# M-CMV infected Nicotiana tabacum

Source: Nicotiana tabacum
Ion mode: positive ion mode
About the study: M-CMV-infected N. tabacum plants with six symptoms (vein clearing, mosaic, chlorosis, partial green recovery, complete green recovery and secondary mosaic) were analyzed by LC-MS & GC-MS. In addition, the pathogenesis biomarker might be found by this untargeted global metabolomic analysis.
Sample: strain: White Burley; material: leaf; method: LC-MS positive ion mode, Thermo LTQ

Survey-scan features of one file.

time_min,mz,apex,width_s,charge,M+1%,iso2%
3.52,777.2,1.6e4,4,-,-,-
3.52,674.4,1.4e4,2,-,-,-
3.53,388.3,4.9e4,2,-,-,-
3.53,327.3,2.7e4,2,-,-,-
3.53,776.8,1.5e4,4,-,-,-
3.54,292.2,1.6e4,4,-,-,-
3.54,462.3,1.3e4,4,-,-,-
3.55,306.2,4.3e4,4,-,-,-
3.55,316.3,3.2e4,3,-,-,-
3.55,344.4,2.7e4,2,-,-,-
3.55,216.2,2.4e4,3,-,-,-
3.55,728.7,1.7e4,9,1,52,-
3.55,345.4,1.7e4,3,-,-,-
3.55,343.5,1.5e4,1,-,-,-
3.55,448.4,1.4e4,3,-,-,-
3.56,335.4,2.7e4,2,-,-,-
3.56,744.6,1.4e4,8,1,47,-
3.56,452.1,1.4e4,4,-,-,-
3.56,568.5,1.3e4,2,-,-,-
3.56,518.3,7.5e4,3,-,-,-
3.56,467.8,2.4e4,3,-,-,-
3.57,315.3,5.8e4,2,-,-,-
3.57,360.4,5.1e4,3,-,-,-
3.57,523.5,3.0e4,2,1,50,-
3.57,839.3,2.9e4,2,-,-,-
3.57,840.2,2.5e4,3,-,-,-
3.57,347.3,2.2e4,2,-,-,-
3.57,355.3,1.9e4,2,-,-,-
3.57,479.4,1.7e4,3,-,-,-
3.58,105.2,2.7e4,7,-,-,-
3.58,294.3,1.7e4,3,-,-,-
3.58,512.3,6.3e4,4,1,25,-
3.58,612.4,3.9e4,1,1,50,-
3.58,449.1,3.6e4,3,-,-,-
3.58,406.2,3.3e4,2,-,-,-
3.58,596.2,2.8e4,4,-,-,-
3.58,432.3,2.0e4,3,-,-,-
3.58,712.5,1.8e4,5,-,-,-
3.58,420.3,1.7e4,8,-,-,-
3.59,475.5,4.4e4,3,-,-,-
3.59,579.2,2.4e4,3,-,-,-
3.59,418.3,2.3e4,4,-,-,-
3.59,431.5,2.2e4,4,-,-,-
3.59,293.3,2.2e4,3,-,-,-
3.59,498.3,1.6e4,2,-,-,-
3.59,311.3,1.6e4,6,-,-,-
3.59,601.4,1.4e4,2,-,-,-
3.59,457.6,1.3e4,11,-,-,-
3.60,219.0,6.9e4,2,-,-,-
3.60,411.4,5.8e4,2,-,-,-
3.60,415.4,5.2e4,2,1,36,-
3.60,234.9,5.2e4,2,-,-,-
3.60,220.2,4.4e4,2,-,-,-
3.60,165.2,4.2e4,3,-,-,-
3.60,381.5,4.1e4,2,-,-,-
3.60,379.4,3.9e4,6,-,-,-
3.60,580.3,3.6e4,2,1,26,-
3.60,595.2,3.5e4,2,-,-,-
3.60,417.3,3.2e4,3,-,-,-
3.60,516.3,3.0e4,3,-,-,-
3.60,457.1,2.6e4,2,-,-,-
3.60,682.3,2.2e4,4,-,-,-
3.60,346.5,2.1e4,5,-,-,-
3.60,359.3,2.0e4,2,-,-,-
3.60,407.2,1.9e4,3,-,-,-
3.60,358.3,1.9e4,2,-,-,-
3.60,458.1,1.9e4,4,-,-,-
3.60,356.3,1.8e4,2,-,-,-
3.60,228.0,1.7e4,6,-,-,-
3.60,660.2,1.7e4,2,-,-,-
3.60,314.5,1.6e4,3,-,-,-
3.60,339.4,1.6e4,2,-,-,-
3.60,893.4,1.6e4,4,1,73,-
3.60,440.7,1.5e4,9,-,-,-
3.60,353.3,1.4e4,3,-,-,-
3.60,586.1,1.4e4,2,-,-,-
3.60,351.4,1.4e4,8,-,-,-
3.60,428.5,1.4e4,4,-,-,-
3.60,310.3,1.3e4,6,-,-,-
3.60,341.3,1.3e4,4,-,-,-
3.60,730.3,1.3e4,3,-,-,-
3.60,277.3,1.3e4,2,-,-,-
3.60,233.0,6.8e4,3,-,-,-
3.60,447.1,5.3e4,3,-,-,-
3.60,337.2,4.6e4,2,-,-,-
3.60,448.1,4.3e4,3,-,-,-
3.60,413.3,4.2e4,2,-,-,-
3.60,412.5,3.0e4,4,-,-,-
3.60,226.2,2.9e4,5,-,-,-
3.60,455.0,2.3e4,2,-,-,-
3.60,536.4,2.1e4,2,-,-,-
3.60,538.4,2.1e4,2,-,-,-
3.60,818.4,2.0e4,2,-,-,-
3.60,332.3,1.8e4,6,-,-,-
3.60,313.0,1.7e4,2,-,-,-
3.60,419.4,1.7e4,3,-,-,-
3.60,573.6,1.6e4,4,-,-,-
3.60,421.4,1.6e4,4,-,-,-
3.60,442.9,1.4e4,6,-,-,-
3.60,367.2,1.3e4,3,-,-,-
3.60,617.2,1.3e4,3,-,-,-
3.61,611.2,6.9e4,2,-,-,-
3.61,594.1,4.7e4,3,-,-,-
3.61,331.3,3.9e4,2,-,-,-
3.61,450.4,3.2e4,5,-,-,-
3.61,330.2,3.2e4,2,-,-,-
3.61,726.6,2.5e4,2,1,51,-
3.61,338.3,2.3e4,3,-,-,-
3.61,453.2,2.3e4,4,-,-,-
3.61,347.3,2.1e4,2,-,-,-
3.61,409.5,2.1e4,3,-,-,-
3.61,616.1,2.0e4,2,-,-,-
3.61,430.1,1.9e4,3,-,-,-
3.61,463.1,1.9e4,6,-,-,-
3.61,340.4,1.9e4,3,-,-,-
3.61,300.4,1.9e4,4,-,-,-
3.61,437.5,1.9e4,3,-,-,-
3.61,592.2,1.9e4,2,-,-,-
3.61,329.3,1.9e4,4,-,-,-
3.61,119.0,1.7e4,33,-,-,-
3.61,714.6,1.7e4,3,-,-,-
3.61,348.3,1.5e4,5,-,-,-
3.61,342.3,1.3e4,4,-,-,-
3.61,178.2,1.3e4,9,-,-,-
3.61,537.3,1.3e4,3,-,-,-
3.62,445.2,4.1e4,4,-,-,-
3.62,405.2,3.5e4,3,-,-,-
3.62,377.2,2.9e4,2,-,-,-
3.62,610.0,2.9e4,3,-,-,-
3.62,414.5,2.8e4,4,-,-,-
3.62,449.9,2.6e4,4,-,-,-
3.62,593.1,1.9e4,2,-,-,-
3.62,317.3,1.5e4,3,-,-,-
3.62,855.6,1.4e4,2,-,-,-
3.62,476.5,1.4e4,13,-,-,-
3.62,174.2,3.1e4,3,-,-,-
3.62,481.6,2.7e4,3,-,-,-
3.62,473.4,2.1e4,2,-,-,-
3.62,233.3,1.8e4,4,-,-,-
3.62,451.0,1.7e4,3,-,-,-
3.62,298.2,1.5e4,2,-,-,-
3.62,140.1,1.4e4,3,-,-,-
3.62,292.3,1.4e4,3,-,-,-
3.63,841.6,4.0e4,2,1,43,-
3.63,357.4,3.2e4,2,-,-,-
3.63,260.2,3.2e4,2,-,-,-
3.63,863.5,1.3e4,2,-,-,-
3.64,722.4,3.7e4,2,1,46,-
3.64,380.3,1.9e4,5,-,-,-
3.64,225.2,5.9e4,2,-,-,-
3.64,130.1,1.5e4,34,-,-,-
3.65,242.1,2.1e4,2,-,-,-
3.65,343.3,1.8e4,4,-,-,-
3.66,500.3,1.6e4,3,-,-,-
3.66,327.3,3.0e4,2,1,31,-
3.66,350.3,2.9e4,3,-,-,-
3.66,306.3,2.9e4,4,-,-,-
3.66,299.2,2.6e4,2,-,-,-
3.66,514.3,1.6e4,8,-,-,-
3.67,750.4,3.8e4,2,1,39,18
3.67,755.6,2.2e4,2,-,-,-
3.68,541.4,2.2e4,2,-,-,-
3.69,480.2,5.3e4,2,1,36,-
3.69,411.4,4.6e4,2,-,-,-
3.69,406.2,2.6e4,2,1,39,-
3.69,455.5,2.4e4,7,-,-,-
3.69,840.4,2.1e4,4,-,-,-
3.69,208.1,2.0e4,3,-,-,-
3.69,308.2,1.4e4,3,-,-,-
3.69,686.4,4.9e4,3,1,33,28
3.69,379.3,3.4e4,2,-,-,-
3.69,845.7,3.3e4,2,1,54,-
3.69,378.2,3.0e4,3,-,-,-
3.69,364.4,2.7e4,4,-,-,-
3.69,456.4,2.4e4,3,-,-,-
3.69,518.5,2.3e4,3,-,-,-
3.69,477.4,2.0e4,2,-,-,-
3.69,468.3,2.0e4,5,-,-,-
3.69,86.3,1.8e4,6,-,-,-
3.69,457.5,1.8e4,10,-,-,-
3.69,501.4,1.5e4,3,-,-,-
3.69,146.1,1.4e4,32,-,-,-
3.69,441.5,1.4e4,2,-,-,-
3.70,936.8,4.3e4,2,1,41,25
3.70,439.5,1.9e4,5,-,-,-
3.70,822.6,1.8e4,4,-,-,-
3.70,434.3,1.7e4,3,-,-,-
3.70,469.3,1.6e4,6,-,-,-
3.71,145.1,2.6e4,12,-,-,-
3.71,162.1,1.9e4,9,-,-,-
3.71,276.2,1.4e4,4,-,-,-
3.71,478.2,1.3e4,5,-,-,-
3.71,517.5,2.0e4,4,-,-,-
3.71,852.8,1.4e4,3,-,-,-
3.71,515.3,1.3e4,23,-,-,-
3.72,236.1,3.6e4,3,-,-,-
3.72,309.2,2.3e4,4,-,-,-
3.72,659.2,2.0e4,2,-,-,-
3.73,476.3,1.8e4,7,-,-,-
3.73,543.5,1.4e4,6,-,-,-
3.74,874.9,2.5e4,2,-,-,-
3.74,390.5,2.3e4,4,-,-,-
3.74,215.2,2.1e4,4,-,-,-
3.74,473.5,1.5e4,5,-,-,-
3.74,542.5,1.4e4,7,-,-,-
3.74,521.5,3.2e4,2,-,-,-
3.74,442.3,2.3e4,2,-,-,-
3.74,272.0,2.0e4,10,-,-,-
3.74,360.2,1.9e4,2,-,-,-
3.74,365.4,1.6e4,3,-,-,-
3.74,765.4,1.5e4,3,-,-,-
3.74,447.3,1.5e4,4,-,-,-
3.74,349.3,1.4e4,4,-,-,-
3.74,526.4,1.3e4,3,-,-,-
3.75,209.1,5.6e4,2,-,-,-
3.75,176.1,2.8e4,3,-,-,-
3.75,387.4,2.3e4,4,-,-,-
3.75,539.5,1.9e4,4,-,-,-
3.75,142.2,1.7e4,2,-,-,-
3.75,758.6,1.3e4,6,-,-,-
3.76,762.7,3.6e4,4,1,42,25
3.76,743.6,1.7e4,4,1,60,-
3.76,338.2,1.7e4,6,-,-,-
3.76,619.5,1.5e4,2,1,41,-
3.77,401.4,2.7e4,4,-,-,-
3.77,276.1,1.4e4,3,-,-,-
3.77,838.7,5.0e4,2,-,-,-
3.77,294.3,3.8e4,2,-,-,-
3.77,270.2,3.3e4,2,-,-,-
3.77,861.6,3.3e4,3,1,48,-
3.77,821.4,1.9e4,3,-,-,-
3.78,503.4,2.9e4,3,1,41,-
3.78,296.1,2.3e4,4,-,-,-
3.78,331.2,1.6e4,3,-,-,-
3.79,236.2,3.4e4,3,-,-,-
3.79,451.2,3.4e4,3,-,-,-
3.79,492.5,2.2e4,2,-,-,-
3.79,493.4,2.1e4,3,-,-,-
3.79,470.7,1.4e4,3,-,-,-
3.80,916.6,2.2e4,6,1,66,-
3.80,456.6,2.0e4,5,-,-,-
3.80,362.2,1.8e4,3,-,-,-
3.80,464.3,1.4e4,9,-,-,-
3.80,285.2,3.3e4,2,-,-,-
3.80,226.2,2.0e4,4,-,-,-
3.80,463.5,1.7e4,8,-,-,-
3.80,269.3,1.4e4,6,-,-,-
3.80,461.4,1.4e4,10,-,-,-
3.80,470.1,1.3e4,4,-,-,-
3.80,796.6,1.3e4,12,-,-,-
3.81,225.2,4.2e4,3,-,-,-
3.81,619.1,2.3e4,2,-,-,-
3.81,384.4,1.9e4,3,-,-,-
3.81,491.4,1.4e4,7,-,-,-
3.82,190.1,3.8e4,2,-,-,-
3.82,423.4,1.7e4,3,-,-,-
3.82,856.2,1.5e4,3,-,-,-
3.83,774.7,6.0e4,2,1,56,29
3.83,926.3,2.3e4,2,-,-,-
3.83,299.2,2.2e4,3,-,-,-
3.83,246.2,1.5e4,4,-,-,-
3.83,167.0,4.1e4,3,-,-,-
3.83,149.1,3.6e4,4,-,-,-
3.83,534.2,3.3e4,3,1,40,-
3.83,172.1,3.1e4,3,-,-,-
3.83,298.4,2.0e4,4,-,-,-
3.83,313.1,1.6e4,3,-,-,-
3.84,734.6,1.3e4,11,1,61,-
3.85,233.3,4.5e4,2,-,-,-
3.85,251.2,3.6e4,2,-,-,-
3.85,263.2,2.4e4,2,-,-,-
3.85,325.4,2.2e4,3,-,-,-
3.85,103.1,1.5e4,73,-,-,-
3.85,273.3,1.5e4,3,-,-,-
3.85,314.3,1.4e4,6,-,-,-
3.85,258.1,2.9e4,4,-,-,-
3.85,377.2,2.8e4,2,-,-,-
3.85,241.1,2.7e4,3,-,-,-
3.85,539.5,2.2e4,3,1,36,-
3.85,383.4,2.2e4,2,-,-,-
3.85,772.7,2.0e4,3,1,62,-
3.85,345.3,1.9e4,1,-,-,-
3.85,379.1,1.8e4,2,-,-,-
3.85,533.5,1.7e4,6,-,-,-
3.85,257.4,1.6e4,2,-,-,-
3.85,382.3,1.5e4,2,-,-,-
3.85,359.4,1.5e4,3,-,-,-
3.85,412.4,1.4e4,5,-,-,-
3.85,406.4,1.4e4,3,-,-,-
3.85,381.4,1.3e4,3,-,-,-
3.86,319.1,6.7e4,2,1,31,-
3.86,378.1,4.1e4,2,-,-,-
3.86,361.3,2.8e4,2,-,-,-
3.86,259.2,2.3e4,2,-,-,-
3.86,376.4,1.8e4,4,-,-,-
3.87,239.3,7.3e4,2,1,28,-
3.87,188.1,2.9e4,2,-,-,-
3.87,388.1,2.8e4,3,-,-,-
3.87,341.3,2.4e4,3,-,-,-
3.87,956.3,2.4e4,3,-,-,-
3.87,545.5,1.5e4,8,-,-,-
3.88,389.3,3.5e4,2,-,-,-
3.88,393.4,3.5e4,2,-,-,-
3.88,186.1,3.2e4,32,-,-,-
3.88,278.5,3.1e4,3,-,-,-
3.88,390.5,3.0e4,3,-,-,-
3.88,445.4,2.5e4,2,-,-,-
3.88,517.5,1.3e4,12,-,-,-
3.88,756.6,2.6e4,9,-,-,-
3.88,837.6,2.2e4,4,-,-,-
3.88,397.4,1.8e4,2,-,-,-
3.88,446.4,1.4e4,4,-,-,-
3.88,464.7,1.3e4,6,-,-,-
3.89,843.5,4.7e4,2,1,53,-
3.89,313.2,1.4e4,2,-,-,-
3.89,740.6,1.4e4,5,-,-,-
3.90,473.7,2.6e4,3,-,-,-
3.90,838.0,2.5e4,3,-,-,-
3.90,820.5,2.3e4,4,-,-,-
3.91,474.3,3.0e4,3,-,-,-
3.91,501.4,1.4e4,4,-,-,-
3.91,473.4,2.9e4,6,-,-,-
3.91,620.1,2.4e4,2,1,53,-
3.91,179.3,2.3e4,14,-,-,-
3.91,766.7,1.5e4,10,1,78,-
3.92,476.4,5.8e4,2,-,-,-
3.92,477.4,3.6e4,2,-,-,-
3.92,483.0,3.2e4,2,-,-,-
3.92,475.4,2.3e4,3,-,-,-
3.92,372.5,2.1e4,3,-,-,-
3.92,478.5,2.0e4,3,-,-,-
3.92,323.3,1.5e4,2,-,-,-
3.92,750.3,1.5e4,5,1,48,-
3.92,250.2,1.4e4,2,-,-,-
3.92,764.6,1.3e4,9,1,66,-
3.93,778.6,7.6e4,3,1,44,25
3.93,233.2,4.5e4,2,-,-,-
3.93,193.3,3.4e4,2,-,-,-
3.93,519.2,3.4e4,2,-,-,-
3.93,463.5,2.0e4,4,-,-,-
3.93,467.3,1.7e4,3,-,-,-
3.93,468.4,1.6e4,5,-,-,-
3.93,757.7,1.6e4,8,-,-,-
3.93,471.3,1.5e4,3,-,-,-
3.93,800.6,1.4e4,5,-,-,-
3.93,754.6,3.8e4,4,1,47,-
3.93,541.3,2.4e4,4,1,42,-
3.93,810.6,1.9e4,7,1,81,-
3.93,776.6,1.7e4,7,-,-,-
3.93,464.3,1.6e4,11,-,-,-
3.93,603.4,1.5e4,7,-,-,-
3.93,463.3,1.5e4,11,-,-,-
3.93,768.6,1.4e4,7,-,-,-
3.94,362.2,3.0e4,2,-,-,-
3.94,341.3,2.3e4,2,-,-,-
3.94,363.4,2.1e4,2,1,26,-
3.94,467.8,1.6e4,4,-,-,-
3.94,447.5,1.5e4,7,-,-,-
3.94,462.2,1.4e4,29,-,-,-
3.95,451.2,3.7e4,2,-,-,-
3.95,367.3,1.3e4,2,-,-,-
3.96,356.3,3.4e4,2,-,-,-
3.96,355.3,2.5e4,2,-,-,-
3.96,333.3,2.2e4,2,1,36,-
3.96,208.1,2.2e4,3,-,-,-
3.96,340.4,2.1e4,2,-,-,-
3.96,452.3,2.1e4,4,-,-,-
3.96,357.4,2.0e4,2,-,-,-
3.96,351.2,1.8e4,2,-,-,-
3.96,469.7,1.5e4,3,-,-,-
3.96,421.3,1.5e4,10,1,43,-
3.96,211.1,5.4e4,2,-,-,-
3.96,952.7,2.5e4,3,1,59,-
3.96,189.1,2.3e4,4,-,-,-
3.96,798.6,1.5e4,4,-,-,-
3.96,466.5,1.5e4,9,-,-,-
3.96,317.3,1.4e4,12,-,-,-
3.96,310.3,1.4e4,3,-,-,-
3.97,238.2,2.4e4,2,-,-,-
3.97,618.3,1.4e4,4,-,-,-
3.98,197.1,5.2e4,8,-,-,-
3.98,489.4,2.1e4,5,-,-,-
3.98,296.2,1.6e4,3,-,-,-
3.98,507.3,1.5e4,4,-,-,-
3.99,303.3,4.8e4,3,-,-,-
3.99,320.1,3.6e4,2,-,-,-
3.99,318.3,3.5e4,2,-,-,-
3.99,603.2,3.4e4,3,-,-,-
3.99,604.2,2.5e4,2,-,-,-
3.99,323.4,2.3e4,2,-,-,-
3.99,321.2,1.6e4,3,-,-,-
3.99,522.4,1.5e4,6,-,-,-
3.99,501.4,1.5e4,2,-,-,-
3.99,402.3,1.4e4,6,-,-,-
4.00,602.1,1.9e4,3,-,-,-
4.00,624.2,1.7e4,5,-,-,-
4.00,299.3,1.6e4,2,-,-,-
4.00,262.2,1.6e4,3,-,-,-
4.01,212.0,2.8e4,3,-,-,-
4.01,535.8,1.8e4,5,-,-,-
